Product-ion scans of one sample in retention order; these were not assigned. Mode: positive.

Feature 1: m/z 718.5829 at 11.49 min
m/z|Height
107.0813|3
109.0971|5
123.0382|8
124.9963|3
137.0547|3
179.1027|3
181.0848|4
183.0604|3
184.0715|100
185.0757|7
191.1034|3
193.0837|3
195.1004|3
209.0790|2
221.1149|4
237.1104|5
239.1234|2
255.1245|4
256.2647|4
264.2685|7
267.1221|4
282.2799|12
283.2826|4
300.2885|15
301.2902|3
318.3010|8
339.2908|5
361.2732|4
417.2996|2
520.5048|5
538.5186|14
539.5262|8
556.5297|4
575.4994|3
577.5220|3
715.5414|3

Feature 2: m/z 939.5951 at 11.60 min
m/z|Height
119.0789|2
123.0392|3
179.1023|3
181.0820|4
184.0741|4
195.0982|2
197.0777|4
207.1005|2
251.1284|2
283.1090|2
309.1331|3
416.1809|3
443.2173|2
453.1805|2
454.2753|2
457.2307|2
471.2458|4
527.2955|3
528.3036|4
535.3148|2
584.3629|3
640.4371|4
937.5757|6
939.5982|100

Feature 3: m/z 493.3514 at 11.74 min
m/z|Height
67.0489|1
109.0973|11
123.0385|1
127.1091|62
128.1116|6
181.0814|1
327.2538|100
328.2563|19
329.2591|2
349.2351|32
350.2413|6
351.2443|1
493.3510|73

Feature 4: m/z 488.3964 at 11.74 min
m/z|Height
109.0980|14
110.1020|2
123.0417|1
127.1089|66
128.1129|5
197.0741|1
201.1456|2
327.2535|100
328.2576|15
329.2599|3
349.2348|7
485.3094|1

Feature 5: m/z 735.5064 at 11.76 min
m/z|Height
86.0929|4
109.0961|4
123.0387|3
124.9985|2
127.1080|22
137.0551|2
153.0524|2
169.0469|2
184.0722|100
185.0780|5
193.0830|2
197.0806|2
221.1153|2
237.1109|3
261.1063|2
263.0920|3
263.1249|16
264.1297|2
265.1054|13
265.1402|37
266.1418|3
267.0847|5
267.1204|27
267.1548|5
268.1234|3
269.0985|5
269.1341|7
269.1745|2
270.1259|2
293.0880|3
327.2543|68
328.2576|16
329.2599|2
419.1988|3
493.3489|9
494.3557|3

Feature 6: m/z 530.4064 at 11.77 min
m/z|Height
109.0968|7
123.0374|3
125.0176|1
127.1085|46
128.1129|4
139.0676|1
165.0875|2
195.1008|2
201.1516|1
209.0744|1
211.0921|2
223.0896|1
237.1061|2
249.1496|1
255.1200|1
291.2323|1
313.1634|1
327.1877|1
327.2542|100
328.2586|21
329.2621|6
349.2350|2
493.3508|7
494.3635|2

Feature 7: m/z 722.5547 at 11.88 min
m/z|Height
95.0807|3
107.0825|2
109.0976|2
123.0387|4
137.0552|5
145.0993|1
181.0835|2
184.0715|78
185.0758|5
186.0754|3
193.0843|3
197.0784|2
203.1771|4
209.0794|3
235.1301|2
237.1059|2
239.1231|2
249.1106|2
251.1619|2
255.1229|2
266.2872|2
277.1470|2
279.2730|3
293.1417|1
309.1555|2
337.2722|2
339.2935|3
361.2740|9
362.2785|2
367.1778|2
385.1865|2
585.5231|3
679.4576|2
681.4769|2
720.5592|2
722.5547|100

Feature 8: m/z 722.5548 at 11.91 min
m/z|Height
79.0492|2
85.0960|2
95.0799|3
104.1036|2
105.0656|2
119.0810|3
123.0381|5
124.9941|3
135.1127|2
137.0557|2
164.0088|4
181.0819|3
183.0654|2
184.0727|100
185.0753|7
186.0790|3
195.0968|3
197.0788|2
237.1121|5
255.1208|5
263.1256|2
279.1196|3
279.2692|5
309.1730|2
337.2729|2
351.1816|2
361.2740|8
362.2828|2
364.2629|2
367.2098|3
385.1715|2
391.1736|2
475.4084|2
585.5167|2
681.4775|3
722.5551|45

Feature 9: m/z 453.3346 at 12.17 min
m/z|Height
109.0955|4
121.0594|9
123.0374|19
123.0768|3
137.0516|5
163.0690|5
165.0497|4
181.0814|8
187.0356|100
188.0385|11
193.0835|5
195.0982|3
197.0802|4
207.1005|5
209.0810|5
210.0826|3
221.1151|3
223.0944|6
249.1045|3
249.1468|6
251.1250|5
263.1279|3
265.1055|3
265.1372|4
267.1219|4
269.1329|4
281.1059|4
293.1310|3
295.1494|4
305.1970|3
323.1502|4
450.2870|3
451.1877|3
451.2252|4
451.3055|3
453.3403|9

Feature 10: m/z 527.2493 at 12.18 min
m/z|Height
95.0820|24
121.0605|42
123.0393|100
137.0549|67
138.0594|19
161.0938|19
163.0684|30
165.0515|24
169.0435|19
179.0763|23
179.1009|19
181.0810|35
191.0718|29
195.1019|34
197.0761|41
207.1002|27
209.0772|69
211.0891|22
221.1154|28
223.0950|41
237.1102|20
249.1507|19
251.0869|27
253.1046|21
263.1237|21
265.1097|22
267.1215|62
279.1558|28
281.1376|24
283.1168|49
293.1367|42
311.1419|28
325.1649|25
329.1579|23
524.2719|19
525.2899|18

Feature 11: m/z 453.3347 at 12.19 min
m/z|Height
109.0903|4
121.0607|4
123.0382|18
137.0548|8
139.0707|4
152.0826|5
163.0722|7
165.0513|5
179.0648|9
181.0808|9
187.0353|100
188.0392|13
193.0824|14
194.0896|5
205.0467|5
207.0994|6
209.0779|11
219.1371|4
221.1098|6
223.0911|10
237.1108|6
251.0915|5
251.1276|4
263.1268|4
265.1448|4
293.1737|4
295.1487|4
323.1487|5
325.1590|4
363.1808|4
365.1889|4
451.2250|5
451.2761|7
453.3354|18

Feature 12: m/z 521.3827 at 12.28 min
m/z|Height
71.0803|2
81.0665|2
85.0965|4
95.0810|6
109.0976|10
123.0366|3
127.1086|37
128.1115|3
137.1301|2
139.0706|1
155.1411|14
156.1459|3
167.1029|1
181.0810|2
193.0823|3
235.1288|2
255.1191|2
265.1425|2
277.1409|1
279.1204|2
279.1532|1
293.1640|1
323.1469|1
327.2541|37
328.2569|9
333.1635|2
349.2350|15
350.2389|2
355.2850|69
356.2892|13
357.2889|2
377.2674|22
378.2703|4
519.3376|2
519.3779|2
521.3815|100

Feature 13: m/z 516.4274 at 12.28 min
m/z|Height
71.0824|3
81.0651|3
85.0978|4
95.0789|4
109.0970|9
113.0557|3
115.0733|2
121.0612|2
123.0387|8
127.1086|51
128.1115|3
137.0525|7
137.1306|4
155.1411|26
165.0826|3
179.0999|3
181.0797|6
191.0667|3
195.0978|5
197.0769|5
211.0968|2
237.1085|5
238.1098|3
239.0795|2
239.1252|3
255.1219|5
271.1200|3
313.1632|3
327.1751|4
327.2550|59
328.2593|7
349.2356|9
355.2858|100
356.2897|17
357.2833|3
377.2635|10

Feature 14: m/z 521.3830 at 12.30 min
m/z|Height
67.0495|3
71.0800|8
81.0664|4
85.0975|8
95.0809|9
109.0982|10
123.0392|1
127.1090|70
128.1131|4
129.1154|1
137.0551|1
137.1296|4
138.1315|1
153.0531|1
155.1418|23
156.1435|6
181.0847|1
184.0704|3
209.0760|2
223.0940|2
249.1485|1
291.1549|2
327.2535|57
328.2590|13
329.2548|2
349.2365|16
350.2370|5
355.2858|100
356.2895|27
357.2949|2
377.2682|28
378.2726|8
403.2062|1
519.2932|2
519.3972|1
521.3819|100

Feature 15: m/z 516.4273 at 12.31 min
m/z|Height
81.0665|3
85.0974|4
95.0812|6
109.0977|12
123.0382|7
127.1091|58
128.1121|3
137.0556|4
137.1273|4
151.0736|2
155.1419|22
156.1467|3
181.0842|3
195.1010|2
197.0767|2
201.1481|3
239.0893|2
255.1208|4
267.1247|2
327.2542|56
328.2562|8
349.2275|4
355.2840|100
356.2888|17
377.2719|9

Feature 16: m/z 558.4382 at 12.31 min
m/z|Height
71.0797|4
85.0981|5
95.0809|9
99.0771|4
109.0967|13
110.1003|3
123.0368|4
127.1091|63
128.1114|3
137.1273|2
155.1412|28
156.1429|2
177.0843|2
193.1204|2
195.0970|5
197.0771|6
209.0735|2
211.0928|2
221.1135|4
237.1238|3
253.1454|3
255.1214|2
311.1474|2
327.2559|47
328.2557|16
355.2857|100
356.2885|28

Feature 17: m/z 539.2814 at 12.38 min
m/z|Height
121.0586|8
123.0395|40
123.0749|6
123.1129|5
137.0545|9
177.0850|6
179.1014|6
181.0821|13
193.0800|15
195.0984|9
209.0751|12
221.1088|10
223.0950|10
233.1098|5
235.1237|10
237.1077|16
239.1253|7
250.2505|10
251.1243|10
253.1386|6
262.2511|100
263.2556|14
269.1307|7
279.1207|10
280.2639|11
281.1021|6
281.2673|7
293.1347|6
293.1650|9
295.1146|7
295.1515|19
309.1710|6
311.1505|7
337.1597|5
349.1485|6
349.1978|5

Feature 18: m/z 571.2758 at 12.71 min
m/z|Height
121.0595|27
123.0385|100
137.0555|34
138.0609|21
139.0740|16
163.0720|16
165.0503|28
181.0812|40
183.0608|36
193.0825|21
195.0958|15
197.0769|44
209.0774|35
211.0943|28
223.0981|15
235.0966|13
235.1295|14
237.1086|25
239.1255|21
251.0829|15
251.1220|16
253.1383|19
255.1194|44
265.1075|15
267.1220|33
279.1227|13
281.0954|15
295.1223|18
295.1531|25
309.1338|19
311.1519|17
313.1682|28
325.1657|14
327.1755|20
329.1579|25
569.4911|42

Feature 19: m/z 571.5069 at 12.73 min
m/z|Height
97.0588|5
121.0595|10
123.0384|27
165.0571|5
179.1043|4
181.0805|18
183.0620|7
191.0644|4
193.0806|6
195.0971|15
197.0759|10
207.0991|7
209.0756|11
211.0925|8
221.1132|7
237.1095|8
251.0848|6
251.1225|9
253.1045|8
253.1421|6
255.1194|5
265.1002|4
267.1220|5
279.1175|6
281.0961|4
295.1574|4
309.1689|7
311.1484|9
313.1565|6
323.1440|6
327.1808|6
329.1550|5
381.1860|5
569.2889|8
569.4961|15
571.5079|100

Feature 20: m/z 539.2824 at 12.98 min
m/z|Height
121.0557|2
123.0378|10
137.0551|4
165.0517|2
181.0438|2
181.0837|7
193.0830|3
195.0993|3
197.0770|2
209.0768|2
221.1145|2
223.0922|3
235.1278|3
237.1104|3
251.1224|3
252.2692|14
253.2722|4
255.1228|2
256.2630|2
264.2693|100
265.2718|20
266.2755|2
267.1211|1
277.1331|2
279.1205|3
281.1362|2
282.2796|22
283.2864|5
293.1369|2
293.1744|3
295.1183|2
295.1483|3
309.1617|2
311.1480|1
351.1858|1
537.3130|2

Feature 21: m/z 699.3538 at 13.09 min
m/z|Height
86.0900|5
121.0579|3
123.0377|13
137.0546|6
139.0690|3
179.0674|3
181.0835|7
183.0627|5
184.0718|100
193.0815|4
195.0945|7
207.0993|4
209.0783|5
221.1125|4
223.0935|4
251.1257|3
253.1387|3
255.1204|10
275.1616|3
295.1563|4
309.1623|3
325.1585|3
337.1674|3
339.2931|4
341.1582|3
343.1781|4
351.1700|3
367.2094|3
369.1761|3
381.1837|4
385.1828|4
387.2021|5
397.1823|4
399.1992|3
697.5787|4
697.6176|7

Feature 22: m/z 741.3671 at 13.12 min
m/z|Height
123.0380|17
137.0544|30
179.0685|12
181.0796|12
184.0720|100
191.0663|11
193.0777|8
195.0966|9
197.0801|11
209.0819|10
211.0904|11
221.1131|13
223.0875|9
235.0920|16
237.1116|14
251.1234|10
253.1485|8
255.1195|13
267.1124|9
295.1526|10
307.1459|8
311.1411|8
323.1481|9
329.1619|12
341.1544|10
351.1799|10
363.2152|10
365.1941|10
369.1821|8
381.1877|10
383.2112|14
387.1957|11
407.2096|8
605.5392|9
739.6141|12
741.3707|8

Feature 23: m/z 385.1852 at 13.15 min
m/z|Height
95.0429|7
95.0839|5
97.0620|10
121.0588|30
123.0387|67
125.0176|10
137.0557|18
139.0685|9
164.0792|11
165.0507|14
179.0615|6
179.1010|12
181.0812|19
183.0618|42
193.0824|13
195.1004|11
196.0705|11
197.0751|7
209.0825|6
211.0892|5
221.1134|7
223.0957|9
251.1303|7
253.1064|13
255.0895|6
255.1203|100
256.1227|5
279.1535|5
293.1699|6
295.1528|11
383.1749|7
383.2108|7
383.3164|5
385.1902|11

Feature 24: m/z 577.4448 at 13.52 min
m/z|Height
71.0789|8
85.0972|8
95.0818|12
123.0382|35
137.0573|7
155.1401|35
181.0818|12
191.1030|5
193.0861|5
197.0799|7
209.0776|6
221.1137|8
233.1169|5
235.1333|6
237.1083|8
239.1235|7
255.1195|8
263.1277|6
265.1405|7
277.1408|7
279.1200|6
293.1383|6
293.1718|7
319.1895|6
321.1335|8
323.1470|5
383.3167|83
384.3176|22
385.3265|6
405.3011|32
406.3047|13
575.2924|6
575.3527|5
575.4047|8
575.4342|9
577.4428|100

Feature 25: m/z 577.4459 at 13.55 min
m/z|Height
71.0799|4
81.0663|6
95.0822|15
123.0380|7
137.0532|5
137.1282|3
155.1410|29
156.1440|4
193.0822|6
195.0971|4
209.0777|4
221.1158|3
223.0953|4
233.1169|4
235.0900|3
237.1072|4
237.1380|4
255.1195|7
267.1176|4
279.1145|4
279.1630|3
291.1540|3
293.1379|5
307.1519|4
309.1312|3
313.1623|4
323.1523|5
329.1550|4
335.2184|5
383.3185|70
384.3203|17
385.3259|5
405.3000|24
406.3043|8
575.4221|8
577.4453|100

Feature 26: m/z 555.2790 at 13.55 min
m/z|Height
123.0379|100
137.0541|70
163.0727|23
164.0774|24
165.0509|28
179.0701|57
179.1027|30
181.0823|97
183.0660|22
193.0865|24
195.0607|28
195.0975|64
197.0768|28
207.0621|24
209.0812|50
221.1141|29
223.0975|30
235.0972|31
235.1280|34
237.1109|71
251.1262|32
253.1419|26
265.1138|23
267.1165|29
283.1148|22
293.1321|26
295.1184|24
295.1572|46
311.1435|45
313.1624|43
321.1670|25
325.1602|24
351.1858|24
367.1747|24
552.6336|27
553.3055|25

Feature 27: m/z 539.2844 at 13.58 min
m/z|Height
123.0374|19
137.0544|5
163.0722|3
177.0875|5
179.1027|4
181.0831|7
191.1063|3
193.0806|8
195.0984|6
207.0964|3
209.0778|6
221.1127|5
223.0970|3
233.1119|3
235.1335|4
237.1071|6
249.1087|3
254.2487|4
255.1246|3
267.1158|3
279.1216|5
281.0929|3
281.2951|9
282.2806|100
283.2817|21
293.1357|4
293.1749|4
295.1225|3
295.1534|4
299.3060|11
300.3134|3
309.1690|3
311.1477|3
335.1790|3
367.1757|3
409.2136|3

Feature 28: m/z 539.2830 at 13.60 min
m/z|Height
123.0373|24
137.0532|12
165.0821|5
179.1021|5
181.0816|14
183.0603|7
193.0791|9
195.0996|5
197.0774|5
209.0782|14
211.0909|5
221.1136|5
223.0923|10
235.1309|8
237.1095|9
239.0894|5
251.1255|11
255.1251|5
277.1405|6
279.1206|5
279.1610|6
280.1610|5
281.2944|19
282.2791|100
283.1086|4
283.2840|20
293.1356|10
293.1799|5
295.1536|13
299.3080|17
307.1517|11
307.1898|5
409.2188|6
537.2739|5
537.3082|6
539.2850|9

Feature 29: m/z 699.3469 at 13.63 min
m/z|Height
121.0579|4
123.0382|13
124.9969|3
137.0554|14
181.0819|8
183.0601|5
184.0718|100
193.0844|4
195.0988|6
197.0792|9
209.0803|5
221.1148|4
223.0904|6
237.1100|9
249.1077|3
251.0852|6
251.1273|6
253.1441|5
255.1178|7
267.1209|6
281.1389|6
293.1338|4
295.1508|5
323.1466|5
325.1591|4
329.1603|5
339.2908|7
341.1623|4
351.1809|4
363.1952|3
367.1782|4
381.1896|6
385.1874|10
393.2294|4
395.1668|3
697.6140|6

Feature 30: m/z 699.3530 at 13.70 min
m/z|Height
123.0392|19
124.9952|6
137.0543|9
181.0817|6
184.0724|100
185.0774|6
193.0835|11
195.0987|5
197.0756|7
205.0847|7
209.0784|11
221.1136|5
223.0927|7
235.0976|5
237.1115|6
253.1036|6
253.1460|5
255.1203|13
267.1282|5
269.1344|5
271.1104|5
281.1411|4
311.1469|6
321.1291|4
329.1606|6
339.1433|4
339.1761|5
341.1550|12
343.1746|6
351.1801|7
353.1975|5
381.1947|9
397.1819|5
399.1960|4
697.5403|5
697.6461|7

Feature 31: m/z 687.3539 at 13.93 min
m/z|Height
95.0433|11
123.0379|21
137.0554|28
181.0816|23
183.0616|11
193.0824|17
195.1005|12
197.0769|13
209.0769|24
211.0929|8
221.1128|13
223.0914|9
239.0918|9
251.1468|8
253.1018|12
253.1453|18
255.1186|31
267.1169|12
295.1167|8
309.1674|12
311.1476|10
313.1591|10
325.1689|11
329.1573|33
341.1599|8
351.1774|12
355.1696|8
367.1711|9
369.1589|9
369.1920|16
381.1912|15
383.2066|9
385.1813|16
385.2237|8
685.4365|100
685.5712|16

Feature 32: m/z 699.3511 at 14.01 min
m/z|Height
86.0938|6
121.0573|4
123.0392|16
124.9977|4
137.0550|9
177.0869|4
179.0678|7
181.0824|9
183.0611|5
184.0720|100
185.0721|4
191.0680|5
193.0826|4
195.0994|8
197.0778|10
209.0790|9
221.1136|5
223.0962|9
235.1317|5
237.1097|11
239.0922|5
251.0878|4
251.1305|5
253.1048|6
255.1198|12
265.1082|4
271.1129|4
279.1545|4
295.1479|4
311.1454|4
321.1738|4
337.1626|4
369.1898|7
399.1882|5
409.2162|4
697.6075|6

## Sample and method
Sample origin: Homo sapiens
Instrument: maXis
Study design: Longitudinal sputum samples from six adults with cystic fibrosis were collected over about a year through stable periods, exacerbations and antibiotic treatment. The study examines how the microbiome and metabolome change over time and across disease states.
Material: sputum
Clinical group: cystic fibrosis
Method: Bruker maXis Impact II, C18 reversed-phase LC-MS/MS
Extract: ethyl acetate and methanol
Project: Longitudinal CF Sputum Samples
MassIVE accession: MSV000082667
